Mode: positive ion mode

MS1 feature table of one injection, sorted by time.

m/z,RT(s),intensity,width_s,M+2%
130.971,588,4.1e1,5,-
139.990,588,2.6e1,5,-
114.017,588,7.1e0,3,-
101.509,588,5.9e0,5,-
184.986,590,2.4e1,4,-
183.084,590,2.4e1,5,-
241.888,590,2.0e1,4,-
111.519,590,1.9e1,4,-
176.969,590,7.1e0,7,-
102.123,590,6.7e0,4,-
115.971,591,2.1e1,10,-
115.966,591,2.5e1,8,-
102.096,591,1.2e1,5,-
110.519,591,7.1e0,10,-
102.131,593,6.1e0,6,-
143.961,593,2.5e1,13,-
259.906,593,7.1e0,6,-
101.010,593,5.1e0,9,-
101.509,594,7.1e0,8,-
241.886,594,2.7e1,3,-
258.893,595,1.2e1,14,-
114.076,595,6.8e0,5,-
139.987,595,2.9e1,6,-
140.995,596,1.3e1,6,-
110.019,596,3.5e1,32,-
415.213,596,2.1e1,3,-
112.963,597,1.5e1,6,-
115.968,597,2.5e1,3,-
112.958,598,1.5e1,5,-
125.967,598,6.1e0,4,-
201.012,598,2.9e1,13,-
100.013,599,9.8e0,8,-
147.971,599,7.1e0,4,-
100.507,599,2.7e1,6,-
241.890,599,2.4e1,7,-
158.009,599,1.5e1,7,-
149.961,599,6.1e0,6,-
182.991,600,2.9e1,5,-
139.995,600,2.6e1,3,-
100.010,600,9.1e0,7,-
415.205,600,8.5e0,5,-
101.068,600,8.1e0,4,-
201.016,601,2.3e1,5,-
223.992,602,6.1e0,4,-
113.016,602,1.8e1,8,-
139.990,603,3.0e1,7,-
128.953,604,3.8e1,4,-
182.985,604,2.6e1,8,-
140.999,604,1.8e1,6,-
138.986,604,8.1e0,6,-
351.254,604,5.8e0,7,-
143.962,605,2.4e1,43,-
201.009,605,2.0e1,11,-
115.968,606,2.0e1,4,-
110.523,606,7.1e0,3,-
125.967,606,6.1e0,6,-
270.885,606,6.1e0,5,-
114.971,607,1.0e1,5,-
112.520,607,1.6e1,8,-
460.266,607,1.1e1,3,-
137.956,607,6.1e0,4,-
135.115,609,8.2e0,4,-
224.002,609,6.1e0,6,-
346.302,610,3.0e1,3,-
111.524,610,2.3e1,4,-
102.090,610,1.6e1,13,-
111.975,610,1.1e1,4,-
730.292,611,4.5e1,10,-
184.993,611,1.6e1,3,-
285.119,611,8.1e0,4,-
114.976,611,8.1e0,3,-
128.956,611,4.3e1,11,-
497.313,611,4.0e1,16,-
660.359,611,1.8e1,4,-
694.402,612,4.5e1,6,-
115.965,612,2.3e1,9,-
335.262,612,2.0e1,4,-
117.965,612,1.6e1,3,-
700.354,612,1.4e1,5,-
101.509,612,6.1e0,3,-
154.995,612,3.0e1,4,-
367.653,613,1.4e1,5,-
142.963,613,1.1e1,8,-
158.007,613,2.2e1,9,-
677.387,613,2.0e1,6,-
368.146,613,1.9e1,7,-
346.297,614,1.6e1,3,-
186.963,614,3.3e1,8,-
1032.551,614,6.1e0,4,-
366.148,615,1.9e1,5,-
111.521,615,2.2e1,30,-
184.983,616,2.0e1,6,-
695.408,616,1.8e1,7,-
381.261,616,1.1e1,6,-
114.073,616,8.1e0,7,-
113.017,616,1.2e1,8,-
101.010,616,6.1e0,3,-
201.010,617,2.4e1,11,-
101.504,617,8.1e0,5,-
478.299,617,6.1e0,3,-
117.964,618,1.1e1,8,-
102.131,618,5.4e0,5,-
659.360,618,2.0e1,5,-
275.897,618,5.3e0,4,-
154.998,619,3.4e1,11,-
149.954,619,7.1e0,4,-
182.985,620,2.6e1,7,-
163.990,620,6.1e0,6,-
128.952,620,3.8e1,15,-
335.260,620,1.9e1,4,-
346.308,620,1.8e1,5,-
731.275,620,1.4e1,4,-
127.977,620,5.1e0,4,-
102.088,621,1.6e1,5,-
117.964,621,1.1e1,8,-
135.115,621,8.1e0,3,-
101.006,622,5.1e0,3,-
140.998,622,2.0e1,9,-
110.516,622,6.1e0,4,-
241.888,623,2.3e1,6,-
169.985,623,9.1e0,6,-
113.014,624,8.1e0,3,-
139.989,625,3.0e1,13,-
659.370,625,2.8e1,3,-
158.008,625,1.6e1,4,-
274.868,625,6.1e0,3,-
185.985,625,1.5e1,8,-
101.508,625,7.1e0,5,-
236.932,626,6.1e0,5,-
112.518,626,1.4e1,7,-
102.094,627,1.2e1,7,-
100.009,627,9.1e0,5,-
182.985,627,3.2e1,11,-
241.892,627,2.6e1,3,-
366.655,627,1.0e1,5,-
303.913,627,7.6e0,3,-
261.227,628,2.5e1,5,-
128.949,628,2.3e1,4,-
732.282,628,1.3e1,4,-
391.320,628,1.1e1,3,-
102.027,628,1.0e1,6,-
367.154,628,3.9e1,6,-
115.971,628,2.4e1,5,-
184.991,628,2.3e1,4,-
159.972,628,1.1e1,6,-
659.357,629,3.7e1,5,-
115.966,629,2.2e1,7,-
368.146,629,1.9e1,10,-
111.981,629,1.3e1,5,-
144.979,629,8.1e0,6,-
699.345,630,4.3e1,4,-
335.260,630,3.7e1,7,-
368.642,630,9.1e0,4,-
733.307,630,8.5e0,4,-
285.123,630,7.1e0,3,-
677.376,630,1.5e1,4,-
117.965,630,1.0e1,4,-
660.372,631,1.0e1,8,-
137.987,631,6.9e0,5,-
130.008,631,8.1e0,4,-
158.004,632,1.5e1,6,-
159.976,632,1.0e1,3,-
112.959,632,9.8e0,4,-
140.991,633,2.0e1,4,-
336.259,633,1.1e1,6,-
102.093,634,1.3e1,4,-
111.523,635,2.3e1,13,-
142.965,635,8.1e0,4,-
186.961,635,3.1e1,4,-
261.223,635,1.0e1,4,-
156.976,635,9.3e0,8,-
185.988,636,1.6e1,2,-
303.883,636,7.1e0,3,-
241.889,636,2.5e1,3,-
595.283,636,1.2e1,4,-
412.216,636,6.1e0,4,-
130.964,637,2.4e1,4,-
102.090,637,1.5e1,5,-
101.511,637,7.1e0,6,-
182.990,637,2.8e1,6,-
154.995,638,3.0e1,7,-
115.962,638,1.9e1,4,-
113.014,638,1.6e1,5,-
147.978,638,7.1e0,5,-
144.974,638,8.1e0,3,-
515.327,638,7.1e0,4,-
184.989,639,2.1e1,3,-
699.365,639,1.3e1,5,-
102.029,639,7.1e0,4,-
102.096,640,1.4e1,7,-
158.002,640,9.7e0,8,-
117.961,640,7.1e0,5,-
367.149,641,1.3e1,7,-
515.319,641,9.1e0,4,-
139.959,641,5.7e0,5,-
159.968,642,1.0e1,3,-
282.915,642,6.1e0,3,-
186.959,643,2.9e1,5,-
115.967,643,2.6e1,40,-
169.981,643,1.1e1,7,-
101.012,643,6.1e0,8,-
128.954,644,3.1e1,20,-
140.994,644,1.4e1,5,-
367.141,644,1.1e1,6,-
142.961,644,1.1e1,4,-
730.296,645,2.2e1,4,-
111.985,645,1.8e1,5,-
165.985,645,1.0e1,4,-
110.520,645,8.1e0,4,-
102.130,645,7.1e0,12,-
139.993,645,3.3e1,6,-
111.520,646,2.1e1,3,-
112.521,646,1.7e1,9,-
102.030,646,1.0e1,5,-
245.887,646,6.2e0,4,-
184.990,646,2.1e1,4,-
186.962,647,3.9e1,4,-
130.968,647,2.7e1,9,-
335.264,647,2.4e1,8,-
158.007,647,1.4e1,5,-
163.983,647,6.1e0,3,-
139.990,647,3.6e1,6,-
102.089,647,1.3e1,3,-
144.987,647,1.0e1,3,-
130.011,648,9.1e0,5,-
147.970,648,6.1e0,6,-
303.896,648,8.1e0,5,-
155.000,649,2.6e1,7,-
111.523,650,2.4e1,7,-
243.881,650,1.4e1,3,-
112.965,650,1.4e1,4,-
278.220,651,2.8e1,8,-
141.000,652,1.6e1,12,-
114.968,652,9.2e0,10,-
114.077,652,6.1e0,4,-
111.519,652,2.3e1,8,-
143.963,653,3.1e1,9,-
113.018,653,1.9e1,8,-
102.127,653,6.1e0,4,-
101.008,653,5.1e0,4,-
130.972,654,2.4e1,5,-
201.011,654,2.1e1,3,-
102.015,654,6.1e0,4,-
306.898,654,5.1e0,6,-
102.025,655,6.1e0,5,-
101.507,656,9.5e0,3,-
112.954,656,9.1e0,6,-
154.996,656,2.8e1,10,-
128.956,657,3.0e1,13,-
184.983,657,2.0e1,5,-
130.968,658,2.5e1,12,-
143.959,658,2.7e1,5,-
140.993,658,1.5e1,4,-
101.076,658,1.3e1,4,-
184.992,659,2.0e1,4,-
102.091,659,1.1e1,4,-
110.518,660,1.0e1,3,-
124.963,660,5.1e0,4,-
159.969,660,1.2e1,7,-
125.973,660,6.1e0,6,-
109.516,660,5.1e0,5,-
241.893,661,2.6e1,11,-
143.964,662,2.4e1,8,-
242.889,663,9.2e0,3,-
158.004,663,1.9e1,9,-
101.508,663,1.0e1,4,-
147.964,663,7.1e0,3,-
469.239,664,2.8e1,4,-
558.178,664,2.5e1,6,-
278.220,664,2.1e1,5,-
169.980,664,9.1e0,10,-
561.172,665,1.4e1,7,-
110.523,665,9.1e0,2,-
112.957,666,1.0e1,4,-
139.992,666,3.3e1,12,-
506.262,666,1.6e1,7,-
114.972,667,8.1e0,7,-
224.000,667,7.1e0,3,-
142.962,667,1.2e1,5,-
337.269,668,2.0e1,5,-
201.015,668,1.7e1,6,-
113.016,668,1.6e1,5,-
303.896,668,6.1e0,4,-
102.012,668,5.5e0,5,-
117.962,668,1.1e1,5,-
101.505,669,7.1e0,4,-
184.992,669,2.0e1,5,-
154.997,670,2.4e1,11,-
145.954,670,1.8e1,4,-
111.983,670,1.3e1,5,-
101.075,670,9.1e0,5,-
155.978,670,6.5e0,4,-
112.520,670,1.8e1,12,-
102.031,670,6.1e0,6,-
479.301,671,3.2e1,5,-
527.234,671,2.1e1,6,-
277.217,671,1.4e1,3,-
158.000,671,1.1e1,3,-
130.009,671,9.1e0,8,-
143.961,672,2.3e1,3,-
126.976,672,5.7e0,4,-
101.511,672,7.1e0,7,-
139.990,673,3.5e1,9,-
130.966,673,2.4e1,4,-
632.184,673,2.4e1,4,-
488.236,673,1.3e1,3,-
186.967,674,3.0e1,4,-
580.283,674,2.9e1,3,-
637.198,674,2.1e1,4,-
178.994,674,7.1e0,3,-
102.096,674,1.0e1,8,-
633.198,675,3.5e1,6,-
497.319,675,2.1e1,5,-
223.984,676,8.7e0,4,-
102.094,676,1.4e1,19,-
138.971,676,7.1e0,6,-
261.220,677,2.0e1,3,-
523.295,677,2.8e1,6,-
527.242,677,1.9e1,5,-
114.973,677,6.1e0,11,-
258.894,678,1.1e1,5,-
338.284,678,8.7e0,4,-
101.075,678,8.1e0,7,-
100.011,680,1.1e1,15,-
482.330,680,8.1e0,4,-
130.009,680,7.1e0,3,-
126.968,680,6.0e0,4,-
558.185,680,2.0e1,3,-
111.983,680,1.2e1,5,-
101.506,680,7.1e0,9,-
112.969,681,1.2e1,4,-
102.090,681,1.1e1,8,-
258.886,681,9.9e0,4,-
532.333,681,9.1e0,4,-
412.197,681,6.1e0,4,-
354.275,681,1.5e1,5,-
636.240,681,1.1e1,5,-
178.999,682,7.1e0,4,-
110.522,682,5.1e0,5,-
159.967,682,9.1e0,3,-
480.312,683,8.1e0,6,-
469.243,683,2.4e1,3,-
201.012,683,1.6e1,4,-
635.208,684,3.3e1,11,-
184.987,684,3.1e1,13,-
241.890,684,2.7e1,5,-
185.989,684,1.4e1,4,-
601.247,685,1.3e1,5,-
412.216,686,1.7e1,3,-
158.001,686,1.4e1,6,-
111.981,686,1.6e1,5,-
142.969,686,1.3e1,4,-
101.509,686,8.1e0,8,-
139.987,687,3.6e1,9,-
102.031,687,5.4e0,2,-
580.275,687,2.4e1,2,-
182.984,687,2.3e1,5,-
287.632,687,1.1e1,3,-
113.018,689,1.9e1,14,-
158.963,689,4.5e1,11,-
497.313,689,1.2e1,5,-
479.292,690,2.5e1,6,-
201.013,690,1.8e1,3,-
633.207,690,2.4e1,5,-
112.519,690,2.1e1,15,-
507.271,690,1.9e1,6,-
185.988,690,1.3e1,2,-
537.296,691,1.9e1,6,-
114.972,691,7.1e0,8,-
130.011,691,6.1e0,7,-
354.270,691,1.9e1,5,-
171.997,692,8.1e0,2,-
101.073,693,1.3e1,4,-
169.980,693,1.2e1,3,-
156.996,693,8.1e0,3,-
101.008,693,9.9e0,3,-
143.962,694,3.4e1,10,-
138.975,694,1.1e1,5,-
115.966,694,2.7e1,18,-
100.012,694,1.5e1,24,-
505.249,694,9.2e0,7,-
158.001,695,1.8e1,3,-
101.506,695,8.1e0,6,-
143.959,696,2.3e1,4,-
479.292,696,1.3e1,4,-
558.171,697,9.1e0,6,-
139.992,697,4.1e1,14,-
186.973,697,3.4e1,3,-
337.276,698,4.7e1,7,-
333.242,698,2.0e1,5,-
261.229,698,1.1e1,4,-
126.968,698,5.1e0,4,-
488.254,699,2.0e1,3,-
159.968,699,1.3e1,3,-
241.886,700,3.0e1,3,-
111.521,700,3.2e1,43,-
184.986,700,3.1e1,4,-
146.987,700,6.7e0,7,-
309.211,700,6.1e0,3,-
158.005,701,1.3e1,10,-
